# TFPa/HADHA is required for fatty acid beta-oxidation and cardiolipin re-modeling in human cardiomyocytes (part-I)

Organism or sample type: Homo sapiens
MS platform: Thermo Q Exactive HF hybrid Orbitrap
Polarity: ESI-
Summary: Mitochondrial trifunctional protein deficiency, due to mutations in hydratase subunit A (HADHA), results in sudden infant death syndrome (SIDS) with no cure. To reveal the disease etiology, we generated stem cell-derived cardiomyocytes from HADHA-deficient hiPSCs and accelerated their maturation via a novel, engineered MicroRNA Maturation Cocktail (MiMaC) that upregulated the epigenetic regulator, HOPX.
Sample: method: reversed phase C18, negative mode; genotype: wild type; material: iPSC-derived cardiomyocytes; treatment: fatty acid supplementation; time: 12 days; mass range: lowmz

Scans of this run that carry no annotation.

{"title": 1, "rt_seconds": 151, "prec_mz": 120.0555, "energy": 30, "ms2": {"79.029": 8, "120.056": 100}}

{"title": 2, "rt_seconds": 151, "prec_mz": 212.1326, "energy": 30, "ms2": {"92.049": 31, "136.043": 23, "141.000": 32, "146.096": 48, "148.112": 100, "156.011": 22}}

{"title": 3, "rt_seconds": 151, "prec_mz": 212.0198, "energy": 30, "ms2": {"92.049": 28, "134.027": 5, "136.042": 23, "141.000": 28, "146.097": 44, "148.112": 100, "156.012": 21}}

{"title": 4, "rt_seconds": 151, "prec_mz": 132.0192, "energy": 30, "ms2": {"77.013": 100, "91.029": 55, "132.020": 32}}

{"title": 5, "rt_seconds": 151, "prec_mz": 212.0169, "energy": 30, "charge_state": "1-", "ms2": {"92.049": 28, "136.043": 23, "141.000": 28, "146.096": 47, "148.112": 100, "156.012": 22}}

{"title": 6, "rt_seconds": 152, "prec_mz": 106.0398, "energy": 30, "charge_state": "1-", "ms2": {"75.219": 3, "90.009": 3, "99.317": 3, "100.627": 3, "106.040": 100}}

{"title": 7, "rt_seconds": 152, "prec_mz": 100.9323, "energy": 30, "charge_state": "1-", "ms2": {"99.925": 76, "100.932": 100}}

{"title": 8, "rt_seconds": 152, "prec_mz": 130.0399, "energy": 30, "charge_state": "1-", "ms2": {"82.439": 13, "89.013": 47, "112.813": 11, "121.099": 13, "123.537": 10, "130.040": 100}}

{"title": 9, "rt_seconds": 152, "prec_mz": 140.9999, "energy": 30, "ms2": {"75.452": 100, "91.511": 88}}

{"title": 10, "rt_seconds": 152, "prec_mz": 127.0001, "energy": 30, "ms2": {"105.168": 100, "105.195": 97}}

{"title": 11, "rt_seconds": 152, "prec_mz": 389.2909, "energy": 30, "ms2": {"88.118": 86, "100.064": 78, "118.968": 96, "224.932": 100}}

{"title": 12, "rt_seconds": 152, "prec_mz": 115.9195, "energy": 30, "ms2": {"78.012": 10, "89.013": 76, "99.924": 17, "115.920": 100}}

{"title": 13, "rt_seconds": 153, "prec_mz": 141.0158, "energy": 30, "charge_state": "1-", "ms2": {"93.012": 21, "133.831": 28, "141.020": 100}}

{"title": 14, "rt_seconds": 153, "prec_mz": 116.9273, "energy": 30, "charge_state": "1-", "ms2": {"90.008": 2, "99.925": 23, "116.927": 100}}

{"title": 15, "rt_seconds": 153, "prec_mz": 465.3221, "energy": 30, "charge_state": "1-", "ms2": {"137.530": 30, "144.010": 26, "219.221": 100, "282.618": 27}}

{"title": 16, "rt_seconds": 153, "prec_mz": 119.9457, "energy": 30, "ms2": {"83.870": 100}}

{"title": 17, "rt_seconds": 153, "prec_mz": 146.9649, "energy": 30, "ms2": {"110.639": 100, "126.409": 93}}

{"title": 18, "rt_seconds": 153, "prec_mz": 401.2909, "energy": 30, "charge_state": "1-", "ms2": {"126.949": 82, "179.163": 98, "235.224": 81, "305.102": 100, "378.020": 93}}

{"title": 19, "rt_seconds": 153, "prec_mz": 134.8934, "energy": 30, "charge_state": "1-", "ms2": {"99.925": 2, "134.894": 100}}

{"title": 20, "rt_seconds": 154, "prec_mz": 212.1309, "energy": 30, "ms2": {"92.049": 27, "134.027": 6, "136.043": 22, "141.000": 31, "146.097": 43, "148.112": 100, "156.012": 21}}

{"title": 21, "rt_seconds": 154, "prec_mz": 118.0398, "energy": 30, "ms2": {"89.094": 11, "91.029": 69, "100.924": 37, "118.040": 100}}

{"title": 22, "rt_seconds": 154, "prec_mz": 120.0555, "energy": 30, "ms2": {"110.092": 6, "120.055": 100}}

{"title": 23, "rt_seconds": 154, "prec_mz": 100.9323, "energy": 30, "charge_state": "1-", "ms2": {"85.855": 1, "100.932": 100}}

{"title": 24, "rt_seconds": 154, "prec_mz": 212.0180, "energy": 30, "ms2": {"92.049": 28, "134.027": 6, "136.043": 22, "141.001": 30, "146.097": 45, "148.112": 100, "156.011": 20}}

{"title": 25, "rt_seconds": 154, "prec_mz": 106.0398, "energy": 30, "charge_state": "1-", "ms2": {"71.736": 3, "106.040": 100}}

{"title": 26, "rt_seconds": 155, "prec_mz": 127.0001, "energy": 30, "ms2": {"70.281": 100}}

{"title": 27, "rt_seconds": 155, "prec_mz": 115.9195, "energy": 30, "ms2": {"89.013": 60, "99.925": 12, "115.920": 100}}

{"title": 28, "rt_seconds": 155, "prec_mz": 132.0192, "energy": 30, "ms2": {"77.013": 100, "91.029": 46}}

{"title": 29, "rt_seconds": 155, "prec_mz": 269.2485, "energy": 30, "ms2": {"157.187": 1, "187.010": 2, "220.744": 2, "269.248": 100}}

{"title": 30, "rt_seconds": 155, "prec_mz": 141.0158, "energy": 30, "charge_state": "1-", "ms2": {"88.966": 38, "90.759": 38, "115.173": 37, "116.698": 48, "141.020": 100}}

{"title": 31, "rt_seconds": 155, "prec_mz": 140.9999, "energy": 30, "ms2": {"88.886": 99, "90.007": 100}}

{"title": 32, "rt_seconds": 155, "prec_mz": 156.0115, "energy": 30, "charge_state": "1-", "ms2": {"79.980": 1, "92.049": 43, "129.045": 5, "156.011": 100}}

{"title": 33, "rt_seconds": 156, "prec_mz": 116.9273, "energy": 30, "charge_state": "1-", "ms2": {"90.008": 1, "99.925": 22, "116.927": 100}}

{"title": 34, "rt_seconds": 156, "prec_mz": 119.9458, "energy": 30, "ms2": {"107.002": 100}}

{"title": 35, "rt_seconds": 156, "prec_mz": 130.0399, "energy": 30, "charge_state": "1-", "ms2": {"71.907": 10, "89.013": 20, "95.338": 10, "130.040": 100}}

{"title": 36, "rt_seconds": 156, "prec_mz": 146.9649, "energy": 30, "ms2": {"77.924": 89, "80.734": 93, "102.664": 100, "127.025": 86}}

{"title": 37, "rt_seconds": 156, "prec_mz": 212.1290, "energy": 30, "ms2": {"92.049": 27, "134.027": 6, "136.043": 21, "141.000": 30, "146.096": 45, "148.112": 100, "156.011": 23}}

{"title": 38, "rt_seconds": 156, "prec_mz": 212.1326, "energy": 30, "ms2": {"92.049": 29, "136.043": 20, "141.000": 29, "146.096": 44, "148.112": 100, "156.012": 21}}

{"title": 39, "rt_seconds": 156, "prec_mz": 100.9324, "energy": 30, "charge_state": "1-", "ms2": {"99.925": 75, "100.932": 100, "100.966": 1}}

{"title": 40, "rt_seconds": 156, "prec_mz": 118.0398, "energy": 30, "ms2": {"91.029": 49, "100.925": 58, "118.040": 100}}

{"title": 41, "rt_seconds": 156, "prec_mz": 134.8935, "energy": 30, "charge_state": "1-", "ms2": {"91.829": 1, "99.924": 2, "121.414": 1, "134.894": 100}}

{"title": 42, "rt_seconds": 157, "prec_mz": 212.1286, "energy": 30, "ms2": {"92.049": 28, "134.027": 7, "136.043": 22, "141.000": 29, "146.096": 45, "148.112": 100, "156.011": 23}}

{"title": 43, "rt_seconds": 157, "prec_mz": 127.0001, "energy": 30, "ms2": {"82.467": 83, "110.463": 100}}

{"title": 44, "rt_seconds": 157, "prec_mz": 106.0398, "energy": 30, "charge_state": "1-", "ms2": {"71.074": 3, "82.789": 3, "106.040": 100}}

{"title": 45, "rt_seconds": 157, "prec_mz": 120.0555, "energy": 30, "ms2": {"119.923": 7, "120.019": 10, "120.055": 100}}

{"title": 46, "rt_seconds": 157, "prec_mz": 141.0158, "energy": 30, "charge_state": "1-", "ms2": {"96.731": 45, "114.008": 55, "118.647": 44, "141.019": 100}}

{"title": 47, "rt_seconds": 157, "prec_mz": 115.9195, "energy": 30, "ms2": {"89.013": 53, "99.924": 13, "115.919": 100}}

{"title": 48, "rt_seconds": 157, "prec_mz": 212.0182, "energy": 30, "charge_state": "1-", "ms2": {"92.049": 24, "134.027": 6, "136.043": 18, "141.000": 24, "146.096": 46, "148.112": 100, "156.011": 18, "212.014": 6}}

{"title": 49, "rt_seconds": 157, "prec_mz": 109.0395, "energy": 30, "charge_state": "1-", "ms2": {"82.029": 33, "97.010": 16, "109.040": 100}}

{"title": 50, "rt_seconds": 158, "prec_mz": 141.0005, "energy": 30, "ms2": {"70.051": 100, "86.762": 98}}

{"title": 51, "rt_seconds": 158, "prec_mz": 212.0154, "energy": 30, "ms2": {"92.049": 25, "136.043": 20, "141.000": 28, "146.097": 41, "148.112": 100, "156.011": 22}}

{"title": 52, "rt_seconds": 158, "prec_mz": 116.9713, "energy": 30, "ms2": {"90.008": 5, "99.925": 100}}

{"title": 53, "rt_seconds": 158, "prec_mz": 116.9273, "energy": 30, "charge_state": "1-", "ms2": {"90.008": 2, "99.925": 22, "116.927": 100}}

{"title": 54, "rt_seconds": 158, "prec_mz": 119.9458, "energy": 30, "ms2": {"120.020": 9, "120.055": 100}}

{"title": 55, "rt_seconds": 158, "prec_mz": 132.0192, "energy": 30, "ms2": {"77.013": 79, "91.029": 100}}

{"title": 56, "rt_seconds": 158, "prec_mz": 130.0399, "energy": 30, "ms2": {"72.985": 14, "89.013": 28, "126.080": 13, "130.040": 100}}

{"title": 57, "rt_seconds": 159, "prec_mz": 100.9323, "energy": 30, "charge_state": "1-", "ms2": {"99.925": 77, "100.932": 100, "100.967": 1}}

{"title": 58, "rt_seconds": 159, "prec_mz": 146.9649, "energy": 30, "ms2": {"89.132": 100, "92.697": 67, "100.681": 76}}

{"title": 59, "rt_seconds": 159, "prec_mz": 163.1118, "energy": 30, "ms2": {"80.974": 2, "117.855": 1, "163.112": 100}}

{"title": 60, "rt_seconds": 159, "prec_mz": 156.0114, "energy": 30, "ms2": {"79.980": 2, "92.049": 38, "123.942": 1, "129.045": 2, "156.011": 100}}

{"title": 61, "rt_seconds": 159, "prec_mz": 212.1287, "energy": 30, "ms2": {"92.049": 27, "136.043": 24, "141.000": 33, "146.096": 46, "148.112": 100, "156.011": 16}}

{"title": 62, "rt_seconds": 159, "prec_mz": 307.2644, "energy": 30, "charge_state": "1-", "ms2": {"94.924": 1, "118.968": 1, "119.004": 1, "224.934": 1, "307.264": 100}}

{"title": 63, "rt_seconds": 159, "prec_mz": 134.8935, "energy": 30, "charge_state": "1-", "ms2": {"73.581": 1, "99.924": 2, "105.582": 1, "134.894": 100}}

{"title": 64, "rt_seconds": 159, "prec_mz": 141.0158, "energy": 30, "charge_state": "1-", "ms2": {"120.527": 23, "122.803": 21, "141.019": 100}}

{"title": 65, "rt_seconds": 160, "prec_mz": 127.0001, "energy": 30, "ms2": {"95.477": 100, "109.558": 92, "123.795": 92}}

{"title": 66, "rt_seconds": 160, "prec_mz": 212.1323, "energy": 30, "ms2": {"92.049": 27, "136.043": 24, "141.000": 29, "146.096": 46, "148.112": 100, "156.011": 23}}

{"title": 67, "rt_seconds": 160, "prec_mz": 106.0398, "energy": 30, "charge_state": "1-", "ms2": {"98.098": 3, "106.040": 100}}

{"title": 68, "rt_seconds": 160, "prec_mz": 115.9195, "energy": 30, "ms2": {"89.013": 62, "99.925": 29, "109.077": 10, "115.919": 100}}

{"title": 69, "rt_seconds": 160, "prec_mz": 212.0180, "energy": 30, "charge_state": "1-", "ms2": {"92.049": 31, "136.043": 22, "141.000": 31, "146.096": 43, "148.112": 100, "156.012": 22, "212.015": 6}}

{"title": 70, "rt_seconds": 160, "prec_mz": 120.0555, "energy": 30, "ms2": {"73.525": 6, "80.131": 5, "81.398": 6, "120.056": 100}}

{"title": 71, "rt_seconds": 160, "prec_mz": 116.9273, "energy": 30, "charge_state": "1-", "ms2": {"90.008": 2, "99.924": 23, "116.927": 100}}

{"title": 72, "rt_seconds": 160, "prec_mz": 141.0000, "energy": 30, "ms2": {"141.019": 79, "141.044": 100}}

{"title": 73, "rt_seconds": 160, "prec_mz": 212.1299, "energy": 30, "ms2": {"92.049": 29, "134.027": 6, "136.043": 20, "141.000": 29, "146.097": 42, "148.112": 100, "156.012": 19}}

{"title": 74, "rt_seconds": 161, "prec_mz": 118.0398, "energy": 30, "ms2": {"91.029": 48, "100.925": 49, "118.040": 100}}

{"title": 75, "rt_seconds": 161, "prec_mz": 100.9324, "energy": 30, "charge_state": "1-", "ms2": {"95.031": 1, "100.932": 100}}

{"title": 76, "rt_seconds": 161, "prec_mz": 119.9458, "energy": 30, "ms2": {"84.074": 91, "90.020": 100}}

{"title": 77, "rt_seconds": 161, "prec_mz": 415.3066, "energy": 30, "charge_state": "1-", "ms2": {"72.640": 32, "74.817": 32, "159.777": 35, "217.625": 100, "220.548": 40, "260.008": 39, "260.143": 37}}

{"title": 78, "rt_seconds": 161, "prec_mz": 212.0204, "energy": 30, "ms2": {"92.049": 26, "134.027": 6, "136.043": 20, "141.000": 30, "146.097": 44, "148.112": 100, "156.012": 19}}

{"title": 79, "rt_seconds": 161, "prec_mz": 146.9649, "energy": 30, "ms2": {"77.141": 95, "82.570": 86, "85.576": 100}}

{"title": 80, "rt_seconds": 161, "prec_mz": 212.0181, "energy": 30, "ms2": {"92.049": 30, "134.027": 6, "136.043": 22, "141.000": 27, "146.096": 44, "148.112": 100, "156.011": 22}}

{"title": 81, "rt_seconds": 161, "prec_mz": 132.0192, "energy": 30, "ms2": {"77.013": 48, "80.687": 24, "91.029": 100, "123.245": 23}}

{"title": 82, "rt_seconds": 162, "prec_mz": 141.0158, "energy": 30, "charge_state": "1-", "ms2": {"99.191": 20, "112.291": 22, "114.008": 27, "141.020": 100}}

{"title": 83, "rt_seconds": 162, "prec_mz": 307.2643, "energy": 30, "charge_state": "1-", "ms2": {"76.814": 1, "215.980": 1, "307.264": 100}}

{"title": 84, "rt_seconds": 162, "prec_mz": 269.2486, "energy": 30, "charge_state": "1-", "ms2": {"269.217": 4, "269.249": 100}}

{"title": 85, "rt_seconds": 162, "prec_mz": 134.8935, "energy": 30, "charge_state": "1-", "ms2": {"71.228": 1, "74.328": 1, "82.679": 1, "99.925": 2, "121.717": 1, "134.893": 100}}

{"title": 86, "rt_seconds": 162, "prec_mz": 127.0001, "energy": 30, "ms2": {"72.061": 82, "72.069": 81, "80.969": 97, "85.023": 88, "90.046": 94, "95.881": 100, "109.993": 70, "112.152": 80, "113.106": 79, "123.122": 83, "123.155": 80}}

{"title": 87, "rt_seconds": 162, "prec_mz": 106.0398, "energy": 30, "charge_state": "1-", "ms2": {"74.983": 3, "102.236": 3, "106.040": 100}}

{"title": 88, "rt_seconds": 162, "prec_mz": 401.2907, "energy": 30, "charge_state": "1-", "ms2": {"94.998": 78, "199.045": 79, "220.758": 100, "232.978": 73}}

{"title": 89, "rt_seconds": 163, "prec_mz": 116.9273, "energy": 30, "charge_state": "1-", "ms2": {"90.008": 2, "99.925": 21, "116.927": 100}}

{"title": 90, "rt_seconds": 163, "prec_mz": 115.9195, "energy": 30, "ms2": {"89.013": 35, "99.924": 15, "115.919": 100}}

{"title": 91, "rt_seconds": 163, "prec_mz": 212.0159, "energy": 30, "ms2": {"92.049": 27, "136.043": 22, "141.000": 27, "146.097": 48, "148.112": 100, "156.012": 19}}
